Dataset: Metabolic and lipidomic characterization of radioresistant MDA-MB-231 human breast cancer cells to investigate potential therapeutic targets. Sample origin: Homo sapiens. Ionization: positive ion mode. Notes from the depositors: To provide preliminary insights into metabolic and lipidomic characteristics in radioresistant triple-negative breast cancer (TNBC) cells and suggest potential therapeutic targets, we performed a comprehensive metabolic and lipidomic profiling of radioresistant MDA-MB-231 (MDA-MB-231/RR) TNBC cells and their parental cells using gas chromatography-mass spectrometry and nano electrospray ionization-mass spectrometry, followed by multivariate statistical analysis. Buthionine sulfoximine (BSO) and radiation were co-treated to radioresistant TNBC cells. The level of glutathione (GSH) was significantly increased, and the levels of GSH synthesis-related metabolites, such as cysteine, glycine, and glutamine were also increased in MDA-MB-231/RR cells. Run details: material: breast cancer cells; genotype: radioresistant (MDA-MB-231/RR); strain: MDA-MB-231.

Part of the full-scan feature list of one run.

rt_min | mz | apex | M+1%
1.11 | 1027.1 | 2.1e4 | -
1.11 | 820.6 | 3.9e4 | -
1.11 | 815.1 | 3.2e4 | -
1.11 | 770.5 | 2.2e4 | -
1.11 | 579.9 | 2.2e4 | -
1.11 | 792.9 | 2.2e4 | -
1.12 | 1014.0 | 3.2e4 | -
1.12 | 734.6 | 3.2e4 | -
1.12 | 707.6 | 2.1e4 | -
1.12 | 757.9 | 2.9e4 | -
1.12 | 816.0 | 2.7e4 | -
1.12 | 485.0 | 2.1e4 | -
1.12 | 721.2 | 3.2e4 | -
1.12 | 591.7 | 2.9e4 | -
1.12 | 774.4 | 2.8e4 | -
1.12 | 796.4 | 2.6e4 | -
1.12 | 747.0 | 2.5e4 | -
1.12 | 686.1 | 2.1e4 | -
1.12 | 1015.5 | 2.1e4 | 99
1.12 | 778.3 | 2.0e4 | -
1.12 | 687.6 | 2.0e4 | -
1.12 | 585.2 | 3.5e4 | -
1.12 | 986.5 | 2.3e4 | -
1.12 | 1034.5 | 2.2e4 | -
1.12 | 1036.3 | 3.4e4 | -
1.12 | 532.0 | 3.4e4 | -
1.12 | 718.2 | 2.6e4 | 73
1.12 | 806.3 | 2.4e4 | -
1.12 | 703.9 | 2.3e4 | -
1.12 | 668.3 | 2.1e4 | -
1.13 | 782.6 | 3.2e4 | -
1.13 | 624.9 | 3.2e4 | -
1.13 | 797.0 | 2.8e4 | -
1.13 | 985.1 | 2.7e4 | 94
1.13 | 626.0 | 2.5e4 | -
1.13 | 639.2 | 2.4e4 | -
1.13 | 812.4 | 2.1e4 | -
1.13 | 826.5 | 2.0e4 | -
1.13 | 579.4 | 3.4e4 | -
1.13 | 762.1 | 3.0e4 | 55
1.13 | 759.4 | 2.7e4 | -
1.13 | 719.5 | 2.7e4 | -
1.13 | 777.2 | 2.3e4 | -
1.13 | 806.0 | 2.2e4 | -
1.13 | 1056.2 | 2.1e4 | -
1.13 | 832.9 | 3.0e4 | -
1.13 | 606.9 | 2.8e4 | -
1.13 | 613.0 | 2.7e4 | -
1.13 | 814.3 | 2.2e4 | -
1.13 | 896.2 | 2.7e4 | -
1.13 | 583.2 | 2.1e4 | -
1.13 | 593.3 | 3.4e4 | -
1.13 | 790.3 | 3.2e4 | -
1.13 | 612.5 | 2.9e4 | 52
1.13 | 703.4 | 2.7e4 | -
1.13 | 1034.3 | 2.6e4 | 99
1.13 | 733.3 | 2.6e4 | -
1.13 | 774.3 | 2.5e4 | -
1.13 | 824.8 | 2.3e4 | -
1.13 | 730.5 | 2.1e4 | -
1.13 | 824.0 | 2.1e4 | -
1.13 | 813.6 | 2.1e4 | -
1.13 | 792.3 | 2.1e4 | -
1.13 | 638.9 | 2.0e4 | -
1.14 | 644.9 | 2.7e4 | -
1.14 | 640.7 | 2.7e4 | -
1.14 | 791.9 | 2.1e4 | -
1.14 | 817.5 | 3.4e4 | -
1.14 | 721.4 | 2.7e4 | -
1.14 | 625.5 | 2.4e4 | -
1.14 | 830.9 | 2.1e4 | -
1.14 | 626.7 | 3.3e4 | -
1.14 | 817.2 | 3.0e4 | -
1.14 | 721.6 | 2.8e4 | -
1.14 | 1037.1 | 2.5e4 | -
1.14 | 783.4 | 2.5e4 | -
1.14 | 687.2 | 2.4e4 | -
1.14 | 598.5 | 2.1e4 | -
1.14 | 1035.0 | 2.7e4 | -
1.14 | 596.2 | 2.3e4 | -
1.14 | 626.1 | 2.3e4 | -
1.14 | 596.4 | 2.3e4 | -
1.14 | 768.7 | 2.1e4 | -
1.14 | 747.9 | 2.0e4 | -
1.14 | 748.3 | 2.0e4 | -
1.15 | 759.0 | 3.9e4 | -
1.15 | 834.3 | 3.1e4 | -
1.15 | 684.1 | 2.4e4 | -
1.15 | 783.7 | 2.3e4 | -
1.15 | 958.7 | 2.0e4 | -
1.15 | 758.3 | 3.5e4 | -
1.15 | 594.0 | 3.2e4 | -
1.15 | 641.1 | 2.6e4 | -
1.15 | 825.4 | 2.4e4 | -
1.15 | 1039.3 | 2.1e4 | -
1.15 | 640.1 | 2.0e4 | -
1.15 | 790.9 | 2.0e4 | -
1.15 | 616.1 | 2.0e4 | -
1.15 | 732.2 | 4.2e4 | -
1.15 | 805.5 | 3.4e4 | 58
1.15 | 768.4 | 3.3e4 | -
1.15 | 575.7 | 2.2e4 | -
1.15 | 824.0 | 2.2e4 | -
1.15 | 822.6 | 2.1e4 | -
1.15 | 1034.9 | 2.1e4 | -
1.15 | 897.1 | 2.0e4 | -
1.15 | 733.5 | 4.2e4 | -
1.15 | 1014.6 | 3.3e4 | 46
1.15 | 808.4 | 2.8e4 | -
1.15 | 626.9 | 2.8e4 | -
1.15 | 810.6 | 2.6e4 | -
1.15 | 688.8 | 2.1e4 | -
1.15 | 631.1 | 2.1e4 | -
1.15 | 609.6 | 3.5e4 | -
1.15 | 805.2 | 3.3e4 | -
1.15 | 775.6 | 2.3e4 | -
1.15 | 685.3 | 2.1e4 | -
1.15 | 617.0 | 2.1e4 | -
1.16 | 817.1 | 3.9e4 | -
1.16 | 640.8 | 3.1e4 | -
1.16 | 585.5 | 2.9e4 | -
1.16 | 523.0 | 2.4e4 | -
1.16 | 896.4 | 2.3e4 | -
1.16 | 704.8 | 2.3e4 | -
1.16 | 625.7 | 2.1e4 | -
1.16 | 504.7 | 3.1e4 | -
1.16 | 896.4 | 3.0e4 | -
1.16 | 615.1 | 2.6e4 | -
1.16 | 833.8 | 2.6e4 | -
1.16 | 1038.9 | 2.5e4 | 82
1.16 | 642.7 | 2.4e4 | -
1.16 | 580.7 | 2.1e4 | -
1.16 | 590.2 | 2.0e4 | -
1.16 | 821.3 | 2.8e4 | -
1.16 | 986.1 | 2.5e4 | -
1.16 | 1044.3 | 2.1e4 | -
1.16 | 614.1 | 2.0e4 | -
1.16 | 793.0 | 2.0e4 | -
1.16 | 578.2 | 4.1e4 | -
1.16 | 782.9 | 2.2e4 | -
1.16 | 895.9 | 3.3e4 | -
1.16 | 733.4 | 3.0e4 | -
1.16 | 1035.2 | 2.2e4 | -
1.16 | 836.1 | 2.2e4 | -
1.17 | 576.7 | 3.6e4 | -
1.17 | 624.8 | 3.4e4 | -
1.17 | 746.5 | 3.4e4 | -
1.17 | 564.2 | 3.1e4 | -
1.17 | 684.1 | 2.5e4 | -
1.17 | 639.7 | 2.4e4 | -
1.17 | 987.2 | 2.1e4 | -
1.17 | 805.0 | 4.2e4 | -
1.17 | 532.1 | 3.8e4 | -
1.17 | 825.0 | 3.3e4 | 82
1.17 | 504.6 | 2.6e4 | -
1.17 | 565.2 | 2.2e4 | -
1.17 | 1033.9 | 2.1e4 | -
1.17 | 686.1 | 2.2e4 | -
1.17 | 850.0 | 2.2e4 | -
1.17 | 828.0 | 2.1e4 | -
1.17 | 718.4 | 2.1e4 | -
1.17 | 817.7 | 3.5e4 | -
1.17 | 791.1 | 2.3e4 | -
1.17 | 580.3 | 2.2e4 | -
1.17 | 1039.7 | 2.2e4 | -
1.17 | 1033.5 | 2.1e4 | -
1.18 | 721.3 | 3.4e4 | -
1.18 | 734.7 | 2.7e4 | 71
1.18 | 896.1 | 2.6e4 | -
1.18 | 1168.4 | 2.5e4 | -
1.18 | 531.8 | 2.4e4 | -
1.18 | 643.0 | 2.1e4 | -
1.18 | 624.8 | 3.2e4 | -
1.18 | 746.7 | 3.1e4 | -
1.18 | 630.7 | 3.0e4 | -
1.18 | 585.1 | 3.3e4 | -
1.18 | 758.1 | 3.2e4 | -
1.18 | 612.4 | 2.5e4 | -
1.18 | 748.3 | 2.4e4 | -
1.18 | 622.2 | 2.3e4 | -
1.18 | 703.8 | 2.2e4 | -
1.18 | 1168.9 | 2.1e4 | -
1.18 | 641.5 | 2.0e4 | -
1.18 | 677.1 | 2.0e4 | -
1.18 | 747.5 | 2.4e4 | -
1.18 | 780.4 | 2.2e4 | -
1.18 | 480.6 | 2.1e4 | -
1.18 | 792.6 | 2.0e4 | -
1.18 | 508.7 | 3.0e4 | 45
1.18 | 615.0 | 3.0e4 | 63
1.18 | 809.7 | 2.4e4 | -
1.18 | 1072.5 | 2.1e4 | -
1.18 | 676.1 | 2.0e4 | -
1.19 | 758.4 | 3.9e4 | -
1.19 | 810.7 | 3.8e4 | -
1.19 | 785.3 | 3.8e4 | -
1.19 | 815.6 | 3.3e4 | -
1.19 | 703.5 | 2.9e4 | -
1.19 | 808.5 | 2.5e4 | -
1.19 | 806.4 | 2.4e4 | -
